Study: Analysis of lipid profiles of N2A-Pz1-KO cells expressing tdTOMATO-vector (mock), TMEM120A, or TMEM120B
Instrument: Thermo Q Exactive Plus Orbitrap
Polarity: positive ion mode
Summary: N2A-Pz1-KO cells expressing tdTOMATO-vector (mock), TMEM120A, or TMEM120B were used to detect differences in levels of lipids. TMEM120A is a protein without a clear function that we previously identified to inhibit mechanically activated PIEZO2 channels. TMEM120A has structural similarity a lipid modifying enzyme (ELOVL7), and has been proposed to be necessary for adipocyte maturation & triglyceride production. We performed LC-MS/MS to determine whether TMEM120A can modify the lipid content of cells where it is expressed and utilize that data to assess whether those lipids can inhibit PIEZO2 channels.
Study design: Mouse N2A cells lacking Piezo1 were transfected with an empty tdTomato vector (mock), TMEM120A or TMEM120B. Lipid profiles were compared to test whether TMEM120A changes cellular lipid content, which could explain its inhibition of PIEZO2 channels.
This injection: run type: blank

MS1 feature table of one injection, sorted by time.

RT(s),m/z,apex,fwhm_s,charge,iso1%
777,638.6074,2.9e4,15,-,-
777,305.2511,1.7e4,4,-,-
777,370.2947,1.6e4,7,-,-
778,444.4405,5.9e4,20,-,-
778,632.5273,3.6e4,12,-,-
778,384.3255,3.1e4,24,-,-
778,460.4354,2.9e4,10,-,-
778,590.4385,2.2e4,10,-,-
778,488.4667,1.5e4,8,-,-
778,564.9172,1.4e4,7,-,-
778,500.4668,4.8e4,53,-,-
778,419.3852,2.5e4,36,-,-
778,393.4084,1.9e4,22,-,-
778,619.5152,1.6e4,9,-,-
778,535.8829,1.6e4,35,-,-
778,496.4719,1.5e4,10,-,-
779,389.2147,2.4e4,7,-,-
779,703.2303,1.7e4,9,-,-
779,337.3289,1.7e4,5,-,-
779,362.3298,1.5e4,7,-,-
779,417.3699,2.8e4,18,-,-
779,373.2192,1.4e4,13,-,-
780,740.5449,2.0e4,10,-,-
780,440.4095,1.9e4,89,-,-
780,437.4349,1.6e4,5,-,-
780,414.4301,1.6e4,9,-,-
780,590.9483,1.4e4,19,-,-
780,702.2306,4.2e4,10,-,-
780,670.4671,2.3e4,11,-,-
781,337.3460,5.3e4,21,-,-
781,413.3620,4.3e4,46,-,-
781,553.3893,2.9e4,12,-,-
781,321.1836,1.8e4,25,-,-
781,574.4826,1.7e4,27,-,-
781,517.2116,1.7e4,54,-,-
781,310.2008,1.6e4,23,-,-
781,396.3913,1.4e4,10,-,-
781,472.4720,1.4e4,10,-,-
781,422.3254,1.4e4,7,-,-
781,502.4824,1.4e4,8,-,-
